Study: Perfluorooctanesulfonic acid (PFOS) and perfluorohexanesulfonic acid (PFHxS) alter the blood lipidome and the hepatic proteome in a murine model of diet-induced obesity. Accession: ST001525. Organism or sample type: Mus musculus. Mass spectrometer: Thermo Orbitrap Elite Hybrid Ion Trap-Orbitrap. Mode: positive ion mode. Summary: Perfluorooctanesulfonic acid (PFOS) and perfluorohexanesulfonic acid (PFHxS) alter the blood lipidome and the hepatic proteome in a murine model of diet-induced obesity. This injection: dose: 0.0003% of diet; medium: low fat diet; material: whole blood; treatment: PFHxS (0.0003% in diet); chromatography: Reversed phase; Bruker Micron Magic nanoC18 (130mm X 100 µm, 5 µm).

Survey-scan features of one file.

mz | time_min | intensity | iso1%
558.296 | 23.70 | 1.2e3 | 65
549.782 | 23.73 | 1.0e3 | -
520.264 | 23.75 | 3.7e3 | 41
847.451 | 23.75 | 1.1e3 | -
803.425 | 23.75 | 6.7e2 | -
520.795 | 23.77 | 3.7e3 | 52
825.469 | 23.77 | 1.9e3 | -
781.443 | 23.77 | 1.4e3 | -
426.717 | 23.77 | 1.3e3 | -
1002.577 | 23.77 | 7.0e2 | -
509.804 | 23.80 | 1.1e4 | 48
512.282 | 23.80 | 5.7e3 | 53
518.317 | 23.80 | 3.1e3 | 71
594.852 | 23.80 | 8.8e2 | -
523.273 | 23.83 | 5.1e3 | 45
675.380 | 23.83 | 3.5e3 | 36
807.459 | 23.83 | 2.9e3 | 50
697.362 | 23.83 | 2.4e3 | 39
687.201 | 23.83 | 1.1e3 | -
600.869 | 23.83 | 1.1e3 | -
537.858 | 23.83 | 7.7e2 | -
1018.601 | 23.83 | 6.9e2 | -
649.384 | 23.83 | 6.8e2 | -
824.485 | 23.87 | 6.6e3 | 36
412.746 | 23.87 | 5.0e3 | 43
404.233 | 23.87 | 4.7e3 | 41
631.353 | 23.87 | 4.2e3 | -
415.224 | 23.87 | 3.2e3 | 33
426.215 | 23.87 | 2.5e3 | -
829.440 | 23.87 | 2.0e3 | 43
423.206 | 23.87 | 2.0e3 | 41
692.406 | 23.87 | 1.8e3 | 37
423.737 | 23.87 | 1.7e3 | 53
421.260 | 23.87 | 1.2e3 | 40
582.786 | 23.97 | 1.6e3 | -
767.464 | 23.97 | 1.5e3 | -
384.235 | 23.97 | 7.6e2 | -
635.385 | 23.97 | 7.5e2 | -
525.288 | 23.97 | 7.0e2 | -
613.341 | 23.97 | 6.4e2 | -
784.490 | 24.00 | 2.2e3 | 42
780.459 | 24.00 | 1.6e3 | 25
547.332 | 24.00 | 8.6e2 | -
891.477 | 24.02 | 1.1e3 | -
574.273 | 24.02 | 1.0e3 | -
596.255 | 24.02 | 7.4e2 | -
563.282 | 24.08 | 1.9e3 | 42
935.503 | 24.08 | 9.9e2 | -
572.297 | 24.08 | 8.6e2 | -
583.288 | 24.08 | 8.0e2 | -
591.299 | 24.08 | 8.0e2 | -
764.437 | 24.08 | 6.4e2 | -
534.295 | 24.12 | 8.1e3 | 66
545.286 | 24.12 | 6.1e3 | 64
542.808 | 24.12 | 5.2e3 | 56
540.330 | 24.12 | 4.9e3 | 46
542.277 | 24.12 | 3.6e3 | 68
869.496 | 24.12 | 2.3e3 | 49
448.259 | 24.12 | 7.5e2 | -
886.523 | 24.12 | 6.9e2 | -
580.309 | 24.15 | 1.4e3 | 87
454.867 | 24.15 | 8.7e2 | -
571.796 | 24.18 | 1.5e3 | -
543.280 | 24.18 | 9.2e2 | -
435.762 | 24.18 | 7.6e2 | -
426.246 | 24.23 | 3.1e3 | 50
437.237 | 24.23 | 2.0e3 | 70
445.750 | 24.23 | 1.4e3 | -
445.219 | 24.23 | 1.3e3 | 34
741.388 | 24.23 | 1.2e3 | -
720.409 | 24.23 | 9.3e2 | -
360.033 | 24.23 | 8.3e2 | -
698.365 | 24.23 | 7.5e2 | -
873.467 | 24.23 | 7.5e2 | -
693.410 | 24.23 | 6.3e2 | -
434.759 | 24.26 | 3.5e3 | 54
868.511 | 24.26 | 2.2e3 | 44
851.485 | 24.26 | 1.5e3 | -
443.273 | 24.26 | 1.0e3 | -
382.015 | 24.26 | 7.0e2 | -
448.228 | 24.28 | 1.8e3 | 46
828.517 | 24.32 | 7.5e2 | -
564.821 | 24.42 | 8.5e3 | 54
564.290 | 24.42 | 5.1e3 | 51
431.225 | 24.42 | 2.1e3 | 25
572.276 | 24.42 | 8.6e2 | -
556.308 | 24.46 | 1.3e4 | 47
567.299 | 24.46 | 7.7e3 | 62
562.343 | 24.46 | 7.4e3 | 52
604.799 | 24.46 | 2.0e3 | 57
593.809 | 24.46 | 2.0e3 | 80
618.268 | 24.46 | 8.8e2 | -
585.295 | 24.48 | 2.3e3 | 70
913.521 | 24.48 | 2.2e3 | 54
613.313 | 24.48 | 9.6e2 | 59
602.322 | 24.50 | 2.1e3 | 54
546.821 | 24.50 | 2.0e3 | -
596.286 | 24.50 | 1.0e3 | 69
430.888 | 24.54 | 7.1e3 | -
432.885 | 24.54 | 5.6e3 | -
